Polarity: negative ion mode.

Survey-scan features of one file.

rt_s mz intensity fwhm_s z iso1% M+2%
47 464.797 8.9e2 3 - - -
47 632.718 8.6e2 2 - - -
47 800.637 7.1e2 2 - - -
47 716.677 7.0e2 2 - - -
47 884.600 4.9e2 3 - - -
47 550.754 4.7e2 3 - - -
47 634.720 4.5e2 2 - - -
47 718.675 4.3e2 2 - - -
47 968.560 3.7e2 2 - - -
47 382.838 3.6e2 3 - - -
47 298.878 3.6e2 3 - - -
47 466.798 3.4e2 3 - - -
47 720.675 1.3e2 2 - - -
47 1391.347 1.0e2 3 - - -
47 364.866 9.6e1 2 - - -
47 552.759 8.1e1 4 - - -
47 215.043 7.5e1 3 - - -
47 190.925 6.1e1 3 - - -
47 380.838 9.5e2 3 - - -
47 212.918 4.9e2 4 - - -
47 1052.511 1.8e2 4 - - -
47 112.984 1.5e2 3 - - -
48 806.594 9.9e2 2 - - -
48 808.592 7.7e2 2 - - -
48 470.754 6.8e2 2 - - -
48 722.636 6.7e2 2 - - -
48 638.673 6.6e2 2 - - -
48 980.486 3.3e2 2 - - -
48 1144.433 2.6e2 2 - - -
48 810.593 2.3e2 3 - - -
48 642.673 1.1e2 3 - - -
48 128.956 2.7e3 4 - - -
48 130.957 2.6e2 4 - - -
48 129.964 7.7e1 3 - - -
49 257.064 3.0e2 2 - - -
49 131.080 1.7e2 4 - - -
49 173.101 6.2e2 2 - - -
49 104.033 6.0e2 2 - - -
50 131.044 8.1e2 2 - - -
50 110.899 3.0e2 2 - - -
50 132.027 1.4e3 2 - - -
50 145.057 1.2e3 2 - - -
50 108.901 3.7e2 2 - - -
50 127.048 2.4e2 2 - - -
50 333.053 2.2e2 5 - - -
50 109.040 7.8e1 2 - - -
51 333.058 2.1e2 5 - - -
51 504.752 1.8e2 2 - - -
51 128.033 1.4e2 3 - - -
51 640.687 1.2e2 2 - - -
51 259.021 1.0e2 6 - - -
51 406.773 7.8e1 2 - - -
51 466.803 4.7e1 3 - - -
51 162.937 9.2e2 2 - - -
51 245.040 3.8e2 3 - - -
51 146.044 3.7e2 3 - - -
51 197.914 2.9e2 2 - - -
51 232.892 2.4e2 3 - - -
51 164.937 8.0e1 3 - - -
51 159.963 7.1e1 2 - - -
51 355.084 3.6e1 3 - - -
52 102.055 7.8e1 4 - - -
52 703.951 6.0e1 5 - - -
52 107.993 5.2e1 6 - - -
53 353.085 1.5e2 3 - - -
53 602.995 1.4e2 5 - - -
53 367.101 4.1e1 3 - - -
54 261.068 1.1e2 6 - - -
54 738.925 6.8e1 4 1 22 -
54 362.713 3.8e1 3 - - -
54 135.030 4.1e1 3 - - -
55 566.049 1.1e2 7 - - -
55 565.039 6.1e2 13 - - -
55 316.738 2.0e2 3 - - -
55 363.006 1.2e2 3 - - -
55 126.906 7.6e1 3 - - -
56 262.054 4.7e2 2 - - -
56 232.887 2.9e2 4 - - -
56 606.063 2.1e2 5 - - -
56 397.981 1.9e2 3 - - -
56 158.042 1.1e2 3 - - -
56 267.070 6.8e1 3 - - -
56 439.070 2.8e3 3 - - -
56 404.098 8.1e2 2 1 16 -
56 1161.252 4.5e2 2 1 43 -
56 819.138 3.7e2 2 1 31 22
56 379.078 2.5e2 3 - - -
56 194.929 1.5e2 3 - - -
56 918.112 1.1e2 2 - - -
56 920.095 7.9e1 3 - - -
56 649.168 5.4e1 4 - - -
56 135.920 5.4e1 2 - - -
57 778.144 1.9e3 2 1 30 -
57 422.015 1.9e3 3 - - -
57 438.031 1.7e3 3 - - -
57 437.041 1.7e3 3 - - -
57 377.081 5.4e2 3 - - -
57 914.065 4.2e2 2 - - -
57 424.019 3.6e2 3 - - -
57 423.024 3.3e2 3 - - -
57 175.023 3.1e2 3 - - -
57 390.049 3.0e2 2 - - -
57 601.123 2.5e2 4 - - -
57 209.063 2.4e2 3 - - -
57 441.077 2.2e2 2 - - -
57 1123.302 2.0e2 2 - - -
57 342.109 1.9e2 2 - - -
57 179.055 1.9e2 3 - - -
57 337.072 1.5e2 3 - - -
57 875.077 1.3e2 4 - - -
57 584.186 6.5e1 2 - - -
57 1296.135 5.9e1 3 - - -
57 860.065 4.1e1 3 - - -
57 113.028 3.6e1 3 - - -
57 911.033 8.6e2 3 1 34 40
57 571.959 7.2e2 3 - - -
57 897.017 2.1e2 2 - - -
57 573.960 1.9e2 2 - - -
57 915.054 1.7e2 3 1 72 -
57 760.070 1.3e2 3 - - -
57 643.167 1.3e2 3 - - -
57 1099.141 1.1e2 2 - - -
57 899.018 1.1e2 2 - - -
57 737.050 1.1e2 4 - - -
57 557.945 9.6e1 4 - - -
57 538.984 8.7e1 3 - - -
57 323.026 8.6e1 5 - - -
57 535.027 6.8e1 12 - - -
57 638.004 5.8e1 5 - - -
57 378.092 5.7e1 4 - - -
58 540.041 2.1e2 4 - - -
58 115.002 1.4e2 8 - - -
58 952.036 7.1e1 4 - - -
58 537.986 6.3e1 2 - - -
58 509.970 5.9e1 2 - - -
58 709.878 5.4e1 5 - - -
58 577.990 4.8e1 5 - - -
58 511.969 4.0e1 2 - - -
59 133.012 1.5e2 10 - - -
59 603.004 6.9e1 3 - - -
60 710.919 8.1e1 4 - - -
60 700.962 3.8e1 7 - - -
61 477.029 3.9e1 11 - - -
61 566.042 9.0e1 9 - - -
61 368.811 4.9e1 6 - - -
61 491.987 3.8e1 5 - - -
61 286.804 3.5e1 5 - - -
62 602.999 6.8e1 3 - - -
62 137.007 3.9e1 12 - - -
64 247.842 4.1e1 8 - - -
66 142.997 4.9e1 19 - - -
72 272.084 5.9e1 3 - - -
74 175.022 1.0e2 3 - - -
79 422.014 1.5e3 3 1 15 19
79 423.030 2.6e2 3 - - -
79 781.215 4.9e1 4 1 31 -
79 297.118 6.4e1 2 - - -
79 358.025 5.9e1 3 - - -
79 643.160 5.1e1 9 - - -
81 390.048 2.4e2 4 - - -
82 337.074 1.6e2 5 - - -
86 143.045 8.7e1 3 - - -
86 338.065 6.6e1 3 - - -
87 344.028 1.9e2 10 - - -
87 359.991 1.8e2 9 1 25 -
87 457.962 3.8e1 7 - - -
87 143.043 1.1e2 5 - - -
87 128.033 9.2e1 8 - - -
87 308.073 8.4e1 8 - - -
88 666.059 2.6e2 7 1 68 30
88 358.984 2.3e2 9 - - -
88 651.110 9.0e1 7 - - -
88 637.107 7.1e1 5 - - -
88 179.043 6.3e1 5 - - -
88 404.042 5.9e1 7 - - -
88 273.092 4.5e1 4 - - -
88 306.068 1.0e3 7 - - -
88 272.085 2.8e2 8 - - -
88 254.074 1.8e2 8 1 14 -
88 651.105 1.0e2 5 - - -
89 307.077 1.7e2 8 - - -
89 288.065 1.0e2 7 - - -
89 210.088 8.8e1 7 - - -
89 160.005 6.7e1 7 - - -
89 705.025 4.4e1 8 - - -
90 969.181 5.0e1 5 - - -
91 565.038 4.3e1 7 - - -
91 551.008 4.2e1 5 - - -
92 541.043 6.5e1 6 - - -
92 191.017 7.0e1 8 - - -
93 540.046 3.2e2 6 1 19 -
93 1099.129 3.8e1 5 1 45 -
94 111.008 7.3e1 7 - - -
95 680.964 4.2e1 6 - - -
97 895.059 4.3e1 6 - - -
97 912.056 7.7e1 6 - - -
98 437.040 1.1e3 10 - - -
98 534.953 1.1e2 7 - - -
98 440.036 9.5e1 9 - - -
98 925.981 6.1e1 4 - - -
